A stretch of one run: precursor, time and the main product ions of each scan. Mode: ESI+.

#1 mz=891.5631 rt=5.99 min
423.2178	68
424.2225	30
495.2395	19
496.2474	20
527.2650	15
569.2771	30
570.2616	29
571.2544	77
572.2579	25
612.2578	81
613.2643	100
614.2690	34
849.5539	15
891.5624	18

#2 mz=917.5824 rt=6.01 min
107.0491	46
163.1119	84
415.1754	100
471.2377	63
503.2437	70
527.3011	48
551.2659	78
552.2719	55
565.2454	60
579.2618	57
607.2549	40
639.2833	80
640.2841	41
917.5737	38

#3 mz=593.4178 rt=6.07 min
81.0707	1
93.0710	1
95.0863	1
107.0861	1
213.0790	1
309.3321	1
310.3151	4
311.3178	1
315.1590	1
315.1927	13
316.2010	2
593.4174	100

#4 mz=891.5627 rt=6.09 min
423.2178	96
424.2223	38
495.2394	25
496.2471	25
509.2122	16
527.2644	18
569.2712	30
570.2449	43
571.2544	93
572.2581	34
612.2579	86
613.2645	100
614.2686	32
891.5626	16

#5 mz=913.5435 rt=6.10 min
445.1992	17
459.2149	15
473.2310	42
474.2346	17
495.2388	42
496.2417	14
517.2205	100
518.2268	79
519.2328	26
591.2573	69
592.2609	26
635.2482	58
636.2507	25
913.5446	39

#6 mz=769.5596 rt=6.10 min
117.0910	9
195.0030	13
242.1541	22
243.1411	11
260.1648	16
270.1482	22
288.1591	37
306.1690	21
316.1541	24
334.1646	87
335.1680	17
352.1757	100
353.1787	22
408.2380	27

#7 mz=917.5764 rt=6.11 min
503.2446	100
504.2485	36
521.2573	40
547.2351	35
551.2674	41
552.2734	51
565.2454	89
579.2607	79
580.2656	47
581.2396	90
607.2544	60
639.2836	89
640.2878	43
917.5761	37

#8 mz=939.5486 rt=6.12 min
497.1815	18
498.1840	8
524.1667	6
556.1957	100
557.1981	52
558.1970	17
569.2036	9
570.2065	5
597.1995	7
629.2247	87
630.2274	50
631.2256	17
661.2508	26
662.2535	15

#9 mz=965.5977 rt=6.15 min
511.2426	17
551.2202	18
581.2399	100
582.2434	49
583.2589	23
599.2484	53
600.2527	40
654.2610	28
655.2724	35
656.2870	16
859.5545	22
860.5610	22
878.5674	23
933.5974	20

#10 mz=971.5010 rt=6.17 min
519.4150	21
556.2021	27
557.1920	24
591.1843	23
592.1863	16
619.1678	42
620.1826	23
623.2013	33
624.2153	15
628.2236	22
629.2238	22
651.1943	100
652.1958	55
653.2067	18

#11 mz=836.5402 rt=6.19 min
327.1398	7
343.1289	15
388.1710	5
403.1501	100
404.1521	24
416.1682	9
434.1714	11
444.1629	6
462.1660	60
463.1709	21
494.1924	75
495.1964	21
681.4453	11
682.4663	7

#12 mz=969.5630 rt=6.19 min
523.1746	46
524.1780	18
527.1996	11
551.1993	16
555.1874	100
556.1911	48
586.2139	9
627.2096	79
628.2119	33
651.2081	17
659.2352	37
660.2491	23
691.2525	30
692.2599	18

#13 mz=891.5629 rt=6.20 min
423.2178	60
424.2222	24
495.2393	14
496.2483	13
509.2147	17
527.2648	13
569.2496	21
570.2444	28
571.2546	76
572.2584	28
612.2583	90
613.2643	100
614.2681	34
891.5627	16

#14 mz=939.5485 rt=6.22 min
497.1813	20
498.1839	9
524.1668	6
556.1956	100
557.1980	54
558.1969	15
569.2039	8
570.2062	5
597.1990	6
629.2246	86
630.2272	49
631.2255	15
661.2507	22
662.2534	13

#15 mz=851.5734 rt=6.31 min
253.1376	21
369.1087	27
376.1717	16
390.1811	45
404.1969	95
405.2021	53
406.2159	16
419.1463	40
523.2428	18
541.2451	79
542.2474	32
572.2642	21
573.2706	100
574.2747	31

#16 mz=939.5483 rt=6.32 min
497.1811	19
498.1840	9
556.1953	100
557.1978	52
558.1962	18
569.2032	8
601.2295	15
602.2322	13
603.2304	7
629.2244	88
630.2268	48
631.2255	17
661.2501	17
662.2534	12

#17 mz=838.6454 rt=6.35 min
80.0550	2
95.0860	1
102.0684	5
117.0923	2
175.1361	1
227.2037	2
373.8173	1
447.3531	2
498.1729	7
530.1877	14
613.4904	2
614.4927	2
808.4880	3
838.6384	100

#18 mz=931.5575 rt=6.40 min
493.2225	7
517.2247	6
537.2520	6
551.2279	5
565.2444	100
566.2501	82
567.2545	20
593.2392	17
594.2430	7
621.2349	11
625.2635	6
653.2606	47
654.2635	22
655.2700	6

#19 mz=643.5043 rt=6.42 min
89.0605	6
145.0303	30
177.0548	100
189.9114	4
249.2889	4
368.0576	4
505.4069	8
635.5714	6

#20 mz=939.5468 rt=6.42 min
497.1808	20
498.1835	10
556.1952	100
557.1976	55
558.1963	16
569.2028	8
601.2296	22
602.2319	22
603.2307	11
629.2243	73
630.2269	42
631.2247	13
661.2501	13
662.2529	8

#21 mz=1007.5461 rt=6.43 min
406.1929	4
556.1949	100
557.1988	43
558.2100	15
601.2391	16
602.2444	17
603.2405	8
606.3080	4
607.2213	5
629.2252	74
630.2277	45
631.2357	14
661.2631	15
662.2624	7

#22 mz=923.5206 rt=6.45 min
551.2032	16
552.2122	7
556.1943	15
569.2238	12
586.2206	9
595.1913	14
596.2129	8
613.1926	40
614.1924	15
629.2258	20
645.2258	100
646.2307	50
647.2308	15
923.5296	14

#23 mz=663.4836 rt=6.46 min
145.0303	22
177.0547	100
178.0581	10
439.2101	4
495.2652	5
551.3273	5

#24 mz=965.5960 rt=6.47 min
536.2423	44
537.2482	22
563.2295	18
595.2559	50
596.2612	19
637.2647	19
655.2767	85
656.2808	37
686.2932	63
687.2990	53
688.2989	20
933.5737	64
934.5745	43
965.6017	100

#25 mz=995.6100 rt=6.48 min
523.2327	26
540.2477	28
583.2534	36
584.2565	23
613.3036	30
625.2675	30
657.2915	68
658.2998	27
685.2858	23
716.3068	78
717.3113	51
963.5808	51
964.5915	41
995.6133	100

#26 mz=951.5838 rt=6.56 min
495.2436	12
538.2193	41
539.2253	37
580.2360	11
581.2429	11
587.2378	12
597.2336	100
598.2388	41
631.2485	11
641.2695	24
643.2130	47
672.2751	16
673.2928	13
675.2598	31

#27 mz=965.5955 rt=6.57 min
536.2400	35
537.2435	19
563.2282	18
595.2558	41
596.2612	26
627.2830	19
655.2758	53
656.2778	20
686.2944	63
687.3010	62
688.3019	19
933.5745	39
934.5773	27
965.5992	100

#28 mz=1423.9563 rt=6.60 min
313.1799	13
539.2415	100
540.2443	34
553.3893	14
615.2571	6
893.5551	17
894.5576	11

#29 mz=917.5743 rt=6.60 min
503.2449	78
547.2339	31
552.2713	45
565.2445	62
579.2610	71
580.2635	34
607.2545	61
621.2708	80
622.2744	34
639.2820	100
640.2849	50
885.5530	51
886.5551	39
917.5787	48

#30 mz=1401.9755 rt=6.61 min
459.2177	11
460.2230	10
461.2324	7
533.2545	94
534.2576	53
535.2600	11
592.2686	29
593.2755	100
594.2788	51
595.2837	8
871.5735	63
872.5768	58
873.5793	18

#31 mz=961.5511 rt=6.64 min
539.2415	100
540.2445	36
541.2501	5
561.2234	17
562.2391	5
615.2546	6
619.2409	4
893.5585	10
894.5583	7

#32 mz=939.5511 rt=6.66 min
497.1815	17
498.1841	9
556.1955	100
557.1978	53
558.1968	17
569.2028	6
629.2249	61
630.2271	36
631.2253	11
661.2507	10
662.2527	7

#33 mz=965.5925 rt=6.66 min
404.2039	18
536.2437	35
537.2434	31
563.2393	19
595.2560	43
596.2605	27
627.2812	24
655.2762	51
656.2789	21
686.2946	46
687.3022	56
933.5679	26
934.5740	26
965.6003	100

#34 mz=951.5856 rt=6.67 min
480.2245	18
538.2199	58
539.2255	45
540.2429	24
553.2534	19
581.2465	24
597.2341	100
598.2371	43
613.2747	20
641.2719	21
672.2908	25
673.2973	22
919.5809	22
951.5864	74

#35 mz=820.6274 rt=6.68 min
80.0551	2
96.0785	2
101.0717	3
102.0684	4
117.0921	3
133.0871	2
146.0952	3
175.1344	3
317.2243	3
389.2122	4
709.6267	2
753.4495	4
820.6279	100

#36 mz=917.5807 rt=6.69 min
503.2438	76
547.2326	40
551.2657	67
552.2713	60
565.2445	55
579.2603	68
606.2471	73
607.2536	100
621.2731	42
639.2817	99
640.2852	39
885.5511	55
886.5555	43
917.5787	47

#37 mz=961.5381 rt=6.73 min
539.2413	100
540.2446	39
561.2236	16
562.2277	7
615.2581	5
619.2275	5
893.5552	11
894.5561	8
915.5344	4

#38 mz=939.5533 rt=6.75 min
497.1817	17
498.1835	6
556.1954	100
557.1977	55
558.1970	15
569.2031	7
629.2249	70
630.2275	46
631.2255	15
661.2519	13
662.2535	9

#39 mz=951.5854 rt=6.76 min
480.2148	13
538.2203	60
539.2256	43
540.2288	15
580.2275	15
581.2392	16
597.2342	100
598.2374	46
599.2461	15
613.2629	13
641.2599	14
672.2791	18
673.2809	16
951.5840	48

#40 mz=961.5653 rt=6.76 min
539.2415	100
540.2447	41
541.2510	5
561.2239	16
562.2291	6
615.2562	6
893.5515	10
894.5624	8

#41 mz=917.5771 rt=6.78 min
503.2445	71
504.2477	24
547.2335	33
551.2654	100
552.2695	74
565.2434	48
579.2598	48
580.2665	24
606.2477	51
607.2538	60
639.2820	59
640.2834	25
885.5514	34
917.5746	24

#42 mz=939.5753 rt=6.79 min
497.1811	22
498.1849	10
556.1954	100
557.1979	59
558.1967	17
569.2018	6
629.2249	79
630.2278	45
631.2248	16
659.3622	7
661.2521	15
662.2555	7
683.3601	11
684.3640	5

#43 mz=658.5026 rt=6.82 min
130.0777	1
180.0651	1
227.0956	6
434.2578	7
546.3758	18
547.3819	8
605.8095	1
658.5017	100

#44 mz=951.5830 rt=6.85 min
538.2206	39
539.2263	24
553.2448	13
580.2311	14
597.2344	100
598.2380	51
599.2433	15
613.2648	20
641.2597	17
672.2794	27
673.2838	22
919.5562	17
920.5609	14
951.5831	46

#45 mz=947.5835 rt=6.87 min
553.2184	36
563.2413	20
577.2476	42
605.2495	25
621.2487	24
636.2637	41
637.2653	100
638.2724	55
639.2653	21
669.2936	45
670.3048	23
671.2867	20
915.5684	44
916.5705	35

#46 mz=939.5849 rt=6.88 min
497.1813	16
556.1952	100
557.1974	50
558.1960	17
570.2200	9
585.2473	10
629.2249	67
630.2282	36
631.2251	12
659.3613	13
661.2576	26
662.2617	12
683.3610	22
684.3657	10

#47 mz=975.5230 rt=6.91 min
525.2269	13
526.2409	5
553.2208	100
554.2240	42
555.2377	6
575.2008	14
576.2154	6
629.2383	15
630.2527	5
633.2250	5
907.5319	14
908.5405	12

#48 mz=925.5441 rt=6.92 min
477.2644	41
499.2527	15
503.2447	15
515.2420	33
516.2447	15
521.2544	100
522.2593	33
543.2365	13
571.2307	26
588.2365	12
629.2311	13
799.5518	51
800.5557	36
821.5296	12

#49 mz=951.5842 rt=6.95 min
406.1872	33
440.1686	19
458.1704	30
538.2183	30
539.2365	17
581.2498	18
597.2349	100
598.2387	35
613.2732	18
623.2573	15
641.2606	26
672.2791	32
673.2871	22
951.5862	34

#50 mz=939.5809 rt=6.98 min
405.1374	6
497.1816	16
498.1851	7
556.1956	100
557.1979	54
558.1961	16
629.2245	57
630.2275	35
631.2250	12
659.3627	9
661.2365	21
662.2414	12
683.3607	16
684.3648	7

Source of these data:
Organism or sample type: Zea mays with Bacillus subtilis
Instrument: Q-Exactive
Preparation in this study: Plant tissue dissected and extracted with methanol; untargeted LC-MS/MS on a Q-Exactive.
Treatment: Bacillus subtilis inoculation
Material: corn plant tissue
Extract: methanol
Title: Corn-Bacillus Interaction V
MassIVE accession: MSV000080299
